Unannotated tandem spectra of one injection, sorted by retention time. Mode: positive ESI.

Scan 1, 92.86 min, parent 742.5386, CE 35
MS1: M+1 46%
strong (>30%): 601.5329

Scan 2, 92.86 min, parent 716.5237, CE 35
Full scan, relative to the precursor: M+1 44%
strong (>30%): 575.4935

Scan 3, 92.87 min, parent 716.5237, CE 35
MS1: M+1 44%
strong (>30%): 575.5291
medium (5-30%): 576.5665

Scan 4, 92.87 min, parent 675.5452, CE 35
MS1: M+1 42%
strong (>30%): 657.4764
weak (<5%): 543.7756 598.2967 646.9483 658.5187

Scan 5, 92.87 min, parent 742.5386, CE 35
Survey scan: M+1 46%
strong (>30%): 603.5737
medium (5-30%): 601.5312 602.7116

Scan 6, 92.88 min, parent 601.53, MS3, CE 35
strong (>30%): 263.2710 265.3361 319.3234 527.5876
medium (5-30%): 203.2074 213.1133 215.2544 217.2067 245.2744 247.2199 251.4361 301.2502 303.3506 321.4536 323.4814 415.1569 509.5136 545.6791

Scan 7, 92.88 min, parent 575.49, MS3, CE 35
strong (>30%): 239.2068 245.3318 263.2200 319.3166 501.7516
medium (5-30%): 175.0253 189.2452 209.0589 227.3034 235.0605 247.4007 261.4634 265.6032 279.6210 297.4270 301.3517 313.4429 385.4918

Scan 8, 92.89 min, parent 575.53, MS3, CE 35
strong (>30%): 239.1816 263.2055 319.3135 501.6174
medium (5-30%): 171.0212 175.1108 188.9852 203.1977 221.0556 245.1583 247.3450 249.3909 291.4147 295.3980 301.2170 313.2311 335.1342 519.4149

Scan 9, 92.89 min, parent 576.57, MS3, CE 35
strong (>30%): 239.1449 245.2887 263.2814 319.3556 501.4368
medium (5-30%): 163.0333 175.2292 185.0538 189.1675 191.0809 203.1521 227.2097 235.1074 249.1170 283.3759 301.3539 483.5280 519.6943

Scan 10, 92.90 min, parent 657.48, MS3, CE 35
strong (>30%): 598.5364
medium (5-30%): 181.4545 183.9097 219.9824 393.3963 465.7396 474.4861 524.8300

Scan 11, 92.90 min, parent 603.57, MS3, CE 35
strong (>30%): 247.4253 263.1539 264.3185 265.2795 266.3952 319.9311 320.6375
medium (5-30%): 176.1660 248.3446 262.2859 267.4143 301.4602 322.3000 325.3162 339.3072 433.5536 469.9272 529.4750

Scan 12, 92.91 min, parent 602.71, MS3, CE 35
strong (>30%): 171.0112 177.3865 191.1971 247.4166 263.2492 264.4316 265.2567 266.0545 278.3238 321.3859 338.1191 547.5150 567.7961
medium (5-30%): 188.0706 193.0863 211.4644 246.2566 510.7271

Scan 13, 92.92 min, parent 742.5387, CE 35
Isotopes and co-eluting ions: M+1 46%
strong (>30%): 601.5350

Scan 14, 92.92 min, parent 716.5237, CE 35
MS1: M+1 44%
strong (>30%): 575.5106

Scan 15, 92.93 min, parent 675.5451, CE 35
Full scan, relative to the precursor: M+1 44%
strong (>30%): 657.4959
medium (5-30%): 658.5035
weak (<5%): 391.1342 397.1776 531.1066 557.6313 598.5634 619.0577

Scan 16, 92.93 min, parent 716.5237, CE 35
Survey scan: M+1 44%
strong (>30%): 576.5739 577.6163
medium (5-30%): 575.8066

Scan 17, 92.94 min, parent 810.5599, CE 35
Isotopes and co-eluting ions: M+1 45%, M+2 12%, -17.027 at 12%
strong (>30%): 793.3304
medium (5-30%): 291.3098 667.4890
weak (<5%): 265.1024 279.0897 309.1869 335.1573 343.2438 353.1536 378.9881 397.2585 423.0106 425.1774 485.1359 529.2043 573.2109 705.1610 749.3603

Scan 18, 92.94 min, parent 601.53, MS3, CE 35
strong (>30%): 245.2598 263.2157 265.2180 319.4129 527.7268
medium (5-30%): 171.2911 174.9945 189.0748 199.2309 205.0827 241.0871 247.1900 249.1071 321.4239 339.1208 415.5375 491.5968 509.7200

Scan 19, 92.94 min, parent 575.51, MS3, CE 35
strong (>30%): 238.9922 263.3531 319.4036
medium (5-30%): 163.2078 175.1862 177.1949 189.1256 202.9794 213.3152 217.1949 221.3070 237.2580 245.2236 283.4926 301.1384 313.1850 457.3952 501.6057

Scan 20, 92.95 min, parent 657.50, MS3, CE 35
strong (>30%): 474.6559 598.0034 598.6853
medium (5-30%): 184.1184 236.0594 639.7341

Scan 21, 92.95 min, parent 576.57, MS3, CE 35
strong (>30%): 246.3903 263.4032 264.3651 320.3251 378.4863 502.6928
medium (5-30%): 176.1667 198.8416 205.2960 207.2552 214.0736 222.1531 231.4037 245.4052 247.3338 249.1847 262.5016 319.4632

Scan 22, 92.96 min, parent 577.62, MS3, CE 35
strong (>30%): 237.2944 263.7635 265.0287 319.5532
medium (5-30%): 163.0167 165.7937 191.1745 204.1683 215.3414 219.2463 238.9406 245.4183 301.4822 313.3138 317.3985 336.4394 377.5960

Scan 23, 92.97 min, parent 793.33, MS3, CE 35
strong (>30%): 270.9449 291.1699 299.2626 361.4431 529.1520
medium (5-30%): 265.2649 267.2993 343.3218 660.8113 749.5095

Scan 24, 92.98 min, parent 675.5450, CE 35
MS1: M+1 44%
strong (>30%): 657.4771 658.4866
medium (5-30%): 265.2585 535.8588 598.5773
weak (<5%): 287.1324 419.2946 442.0370 526.1668 530.4236 599.3752 659.7163

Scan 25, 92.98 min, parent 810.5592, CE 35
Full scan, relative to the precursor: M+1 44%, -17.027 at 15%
strong (>30%): 793.3289
medium (5-30%): 291.2781
weak (<5%): 265.1034 299.1360 309.1526 323.2039 335.2004 353.1214 379.0514 397.0038 441.1658 485.1999 529.2620 573.2665 661.3199 667.1350 705.4125 749.3414

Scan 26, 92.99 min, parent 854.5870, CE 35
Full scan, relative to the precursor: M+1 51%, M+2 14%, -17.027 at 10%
strong (>30%): 837.3551
medium (5-30%): 291.1359 838.3646
weak (<5%): 309.1493 317.1902 335.1576 353.0824 397.2224 425.0091 441.2537 485.3394 513.2556 529.1880 573.2334 711.3723 749.5353 793.3412 836.7289

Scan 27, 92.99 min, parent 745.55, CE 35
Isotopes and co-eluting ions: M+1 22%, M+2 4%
strong (>30%): 604.5815
medium (5-30%): 602.5349 603.5052
weak (<5%): 601.8387

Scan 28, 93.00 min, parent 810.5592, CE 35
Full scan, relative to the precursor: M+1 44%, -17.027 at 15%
strong (>30%): 793.3577 794.3755
medium (5-30%): 291.2060 335.0913 749.3436
weak (<5%): 279.2259 309.0513 353.1658 397.2667 441.2689 469.2260 485.2836 513.2490 529.2711 573.2377 661.1973 667.3740 705.3404

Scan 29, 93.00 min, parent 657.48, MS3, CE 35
strong (>30%): 474.6652 598.5426
medium (5-30%): 184.0039 250.5679 264.5071

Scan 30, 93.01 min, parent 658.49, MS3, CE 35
strong (>30%): 488.7969 598.4943 599.3536
medium (5-30%): 474.3931 489.7377

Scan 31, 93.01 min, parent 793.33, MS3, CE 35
strong (>30%): 291.4776 299.1145 335.0790 441.3486 529.5030 705.3798 749.0972
medium (5-30%): 247.1844 289.1069 311.3223 317.4258 336.9508 363.8793 423.1867 473.3718 485.3912 667.4348

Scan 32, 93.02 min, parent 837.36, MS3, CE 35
strong (>30%): 285.8028 291.2976 323.1105 367.3170 430.8834 661.5639 749.4155
medium (5-30%): 397.0143 609.8088 793.5287

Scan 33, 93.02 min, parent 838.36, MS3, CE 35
strong (>30%): 246.8972 279.1876 291.0788 299.3172 335.0593 353.0670 387.3958 469.3654 661.5705 711.3245 749.2879 750.5562 793.3697
medium (5-30%): 244.7622 272.9747 292.3865 476.1185 731.6477

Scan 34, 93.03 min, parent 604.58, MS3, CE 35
strong (>30%): 211.3996 248.4770 264.4016 265.2041 266.5430 321.3591 322.4163 339.4411 340.4535 372.4105 512.9500 530.5944
medium (5-30%): 208.2811 249.3404 285.5350 301.7033 547.4141 548.6369

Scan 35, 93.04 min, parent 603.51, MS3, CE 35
strong (>30%): 265.1465 266.2014 584.5948
medium (5-30%): 204.3176 214.7625 245.3148 248.4084 263.9049 319.3498 320.3296 431.4719 554.8011

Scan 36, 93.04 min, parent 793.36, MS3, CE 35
strong (>30%): 291.1124 335.1964 705.0171 749.1136
medium (5-30%): 247.2660 255.2961 265.0488 317.3185 319.2795 361.2396 372.3143 411.0688 485.4063 557.5464 617.1880 623.4133 661.1944 776.2128

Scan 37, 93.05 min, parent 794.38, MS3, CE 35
strong (>30%): 247.2402 291.2658 309.0623 334.9662 343.0342 353.1402 387.1613 423.0445 529.3357 667.3323 705.2505 749.4145 750.5674
medium (5-30%): 265.2834 469.3654 573.4296 601.1713 661.3038

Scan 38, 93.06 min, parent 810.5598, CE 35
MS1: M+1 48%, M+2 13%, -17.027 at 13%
strong (>30%): 793.3240
medium (5-30%): 291.2747
weak (<5%): 265.0915 298.9990 309.2509 317.2859 335.1727 353.1522 397.1610 423.1236 425.1608 441.2097 485.2595 529.2397 617.3836 667.1428 705.3340 749.3652

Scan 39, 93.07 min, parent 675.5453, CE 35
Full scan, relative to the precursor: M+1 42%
strong (>30%): 657.5236
medium (5-30%): 658.5007
weak (<5%): 447.4292 492.4411 531.5917 534.6198 559.4203 598.5052 627.9374 659.3735

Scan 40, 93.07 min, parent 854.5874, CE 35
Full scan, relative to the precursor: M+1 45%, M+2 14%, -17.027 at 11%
strong (>30%): 837.3558
medium (5-30%): 291.3302
weak (<5%): 265.1618 299.2502 309.2178 317.2451 335.2417 353.1090 397.1857 441.1721 485.0690 511.1610 513.3196 529.3010 573.1513 711.2839 749.4351 793.4112

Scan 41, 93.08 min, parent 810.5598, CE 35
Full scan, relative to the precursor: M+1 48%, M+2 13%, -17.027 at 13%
strong (>30%): 793.3260
medium (5-30%): 291.1174 794.3472
weak (<5%): 247.1684 265.0640 309.0859 317.2859 335.0940 353.0750 397.1641 423.0635 485.3488 529.4919 573.2848 661.3631 667.2687 705.3563 749.4423

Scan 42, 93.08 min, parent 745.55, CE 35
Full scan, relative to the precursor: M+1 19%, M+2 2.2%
strong (>30%): 604.6082
medium (5-30%): 602.5349 603.6750
weak (<5%): 708.7441

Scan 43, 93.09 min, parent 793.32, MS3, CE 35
strong (>30%): 265.0950 291.3214 309.2719 335.0686 343.3228 397.4564 528.9927 666.8229 667.4937 704.5547 749.3719
medium (5-30%): 235.1264 305.0608 359.5378 379.1848 548.3693 573.3645 775.4830

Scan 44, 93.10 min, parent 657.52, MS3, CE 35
strong (>30%): 598.4282
medium (5-30%): 183.9232 474.5386

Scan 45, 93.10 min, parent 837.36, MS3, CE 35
strong (>30%): 291.3749 353.1641 485.9890 617.2326 731.5652 775.2004 818.7105
medium (5-30%): 711.4496

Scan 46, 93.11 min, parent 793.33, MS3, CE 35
strong (>30%): 265.1658 485.2278 573.2451 705.3585 749.3361
medium (5-30%): 246.9557 275.4277 278.7348 291.3267 305.3777 309.1277 353.6291 447.1061 511.2158 529.3895 667.3794 687.3037 775.3328

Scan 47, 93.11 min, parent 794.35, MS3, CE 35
strong (>30%): 291.2238 309.2971 335.2155 367.3615 667.1550 705.2775 749.4044 775.0314
medium (5-30%): 234.9848 397.1003 403.2691 469.0168 469.6187 529.3434 557.5599 573.3746 662.3848 687.3168

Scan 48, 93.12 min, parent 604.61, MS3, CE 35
strong (>30%): 265.1188 266.4305 320.2311 322.4539 336.3433 340.5125 442.9344
medium (5-30%): 188.2581 248.3292 267.5598 278.0467 337.2698 339.5677 342.2234 483.4420 508.2306 530.5290 540.8112

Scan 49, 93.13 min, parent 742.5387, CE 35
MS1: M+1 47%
strong (>30%): 601.5646
medium (5-30%): 602.5705

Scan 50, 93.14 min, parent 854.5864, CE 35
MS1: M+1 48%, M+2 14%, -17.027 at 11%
strong (>30%): 837.3904
medium (5-30%): 291.2438
weak (<5%): 265.0589 299.1530 309.1357 335.0410 343.2750 353.1418 397.1486 441.2961 469.2276 485.2108 573.3956 617.3212 711.4633 749.3881 793.1945 819.2111

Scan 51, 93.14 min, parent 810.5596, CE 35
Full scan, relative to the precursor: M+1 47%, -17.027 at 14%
strong (>30%): 793.3746 794.4299
medium (5-30%): 291.1492
weak (<5%): 264.8502 292.2882 309.1226 317.3157 335.0862 353.1719 397.1936 449.0181 485.1663 573.1783 661.2660 667.4091 687.2141 705.3709 749.2227

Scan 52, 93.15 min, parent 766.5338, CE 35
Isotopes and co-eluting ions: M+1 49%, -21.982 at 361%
strong (>30%): 625.5787 749.3839
medium (5-30%): 291.2759 623.3944 661.2988 705.3370 723.5955
weak (<5%): 247.0351 264.9078 278.9455 309.2106 317.2180 335.2351 341.2849 353.2203 441.3333 529.1537 722.6005

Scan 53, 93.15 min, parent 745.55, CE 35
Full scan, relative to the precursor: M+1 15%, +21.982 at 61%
strong (>30%): 604.5843
medium (5-30%): 602.5756 603.7972
weak (<5%): 338.9427 728.1430

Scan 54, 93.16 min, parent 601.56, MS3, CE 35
strong (>30%): 263.1451 265.3099 319.2962 527.6619
medium (5-30%): 175.0971 177.1673 245.0417 247.2798 321.4421 323.5107 379.6418 397.5530 481.7090 509.7172 545.2557 565.3891 583.5775 596.3833

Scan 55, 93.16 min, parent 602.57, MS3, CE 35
strong (>30%): 263.3465 265.2806 319.2701 527.5110
medium (5-30%): 175.2286 177.1896 187.0293 199.1854 245.2907 247.2709 266.3083 277.3483 320.3556 321.1632 339.4064 509.8459 545.5911 583.7963

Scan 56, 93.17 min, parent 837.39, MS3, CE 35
strong (>30%): 273.2346 291.2381 335.3834 572.9039 749.6053
medium (5-30%): 281.0415 305.3767 309.0331 468.7878 469.4314 557.2601 576.1410 626.2957 645.5482 731.5411 737.8849 793.6299 818.9519

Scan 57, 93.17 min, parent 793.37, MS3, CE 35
strong (>30%): 291.2470 749.3024
medium (5-30%): 247.2324 307.1931 309.0524 387.1375 423.1552 441.0179 485.5382 511.3367 529.4282 557.5189 600.6008 660.9678 671.6256 705.4022 774.6608 776.5563

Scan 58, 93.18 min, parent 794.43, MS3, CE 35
strong (>30%): 291.3677 317.1594 397.2299 441.3309 513.1105 749.3336 750.2160
medium (5-30%): 261.1880 265.4822 273.4258 289.2758 325.1440 353.1978 463.6761 625.3550 645.4796 661.4914 705.1722

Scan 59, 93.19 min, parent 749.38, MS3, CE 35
strong (>30%): 221.0842 232.7989 291.2239 309.0912 333.4722 335.0845 378.4833 556.8823 661.3546 705.5781
medium (5-30%): 264.9707 317.3041 343.4451 352.9695 385.3953 506.6193 537.1964 573.2466

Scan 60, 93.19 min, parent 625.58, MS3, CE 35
strong (>30%): 341.4171
medium (5-30%): 201.5833 339.2784 475.5695
weak (<5%): 236.1629 239.1266

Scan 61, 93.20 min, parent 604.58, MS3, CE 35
strong (>30%): 265.3965 266.2672 285.0220 530.7454
medium (5-30%): 176.9602 177.9385 223.6985 247.5048 248.2711 248.9835 263.5630 264.5142 339.5470 340.5256 402.9872 512.4322 529.4727 548.3140

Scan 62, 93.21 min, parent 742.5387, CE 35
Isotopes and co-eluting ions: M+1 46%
strong (>30%): 601.5378 602.5505

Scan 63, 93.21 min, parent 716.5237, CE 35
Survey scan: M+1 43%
strong (>30%): 575.5130
weak (<5%): 576.5056

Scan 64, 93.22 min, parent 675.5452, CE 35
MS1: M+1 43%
strong (>30%): 657.4666
medium (5-30%): 656.6561 658.5412
weak (<5%): 336.2610 353.2949 440.3890 468.2306 492.5707 534.5439 536.1604 564.6215 618.3560 641.5300

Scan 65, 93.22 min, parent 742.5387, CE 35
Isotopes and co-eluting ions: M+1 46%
strong (>30%): 603.5939
medium (5-30%): 601.5006 602.7468

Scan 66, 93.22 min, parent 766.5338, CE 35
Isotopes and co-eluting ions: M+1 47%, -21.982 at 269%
strong (>30%): 749.3735
medium (5-30%): 291.3446 335.1866 625.7189 705.3283
weak (<5%): 279.0625 309.0487 317.3559 353.1094 397.1256 441.0718 485.2844 529.1315 617.2706 623.4243 625.0648 661.3646 722.3164

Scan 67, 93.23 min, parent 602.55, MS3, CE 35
strong (>30%): 263.2533 265.3253 319.3806
medium (5-30%): 189.1372 206.1706 245.4189 247.2731 264.1927 266.3067 320.3227 321.1434 332.7370 339.3091 509.6125 527.4369 528.5771 545.4810 546.4520

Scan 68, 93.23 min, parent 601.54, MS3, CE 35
strong (>30%): 263.2235 265.3307 319.3918
medium (5-30%): 175.0422 189.0471 209.0172 245.2175 247.2118 277.5604 301.3354 321.3530 335.2748 363.4541 491.3185 509.4666 527.4800
weak (<5%): 187.0617 237.1397

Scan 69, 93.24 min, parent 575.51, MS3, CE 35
strong (>30%): 239.1112 263.3512 319.3765 501.6473
medium (5-30%): 170.9246 175.2513 189.1932 203.1174 205.1223 207.2882 213.2714 245.3364 249.3731 295.4640 301.3354 313.3653 321.3671 519.4270

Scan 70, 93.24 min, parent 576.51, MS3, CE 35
strong (>30%): 239.0641 263.1955 319.3170
medium (5-30%): 175.1669 177.3663 189.1284 221.3237 235.2175 245.3138 297.3036 301.2833 313.5166 321.3546 335.3557 483.5761 501.6210 519.5679 557.9572

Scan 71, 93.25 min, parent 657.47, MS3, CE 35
strong (>30%): 598.3224
medium (5-30%): 250.3551 318.4444 374.4005 474.4538
weak (<5%): 184.1016 523.0190

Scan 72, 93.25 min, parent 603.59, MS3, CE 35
strong (>30%): 264.6266 265.2778 266.2751 320.3127
medium (5-30%): 189.9205 235.3409 245.6395 247.4420 248.4546 263.3390 285.5918 319.3983 321.3144 339.3782 340.6343 413.2833 528.5959 529.4609

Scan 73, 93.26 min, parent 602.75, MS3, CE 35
strong (>30%): 188.9310 263.3450 264.4783 265.4729 266.3589 339.4385 528.5363
medium (5-30%): 172.3575 222.1118 248.3825 291.1374 304.2589 324.2419 337.3662 469.5506 491.6072

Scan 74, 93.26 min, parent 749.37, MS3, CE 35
strong (>30%): 273.0253 291.2353
medium (5-30%): 238.3510 289.7076 332.8255 343.0143 352.9496 573.2716 661.5560 705.2847

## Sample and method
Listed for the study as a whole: food metagenome, blank sample
Acquired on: LTQ-FT (Thermo Fisher Scientific)
Sample: food: Cheeses (processed); organism: food metagenome
Data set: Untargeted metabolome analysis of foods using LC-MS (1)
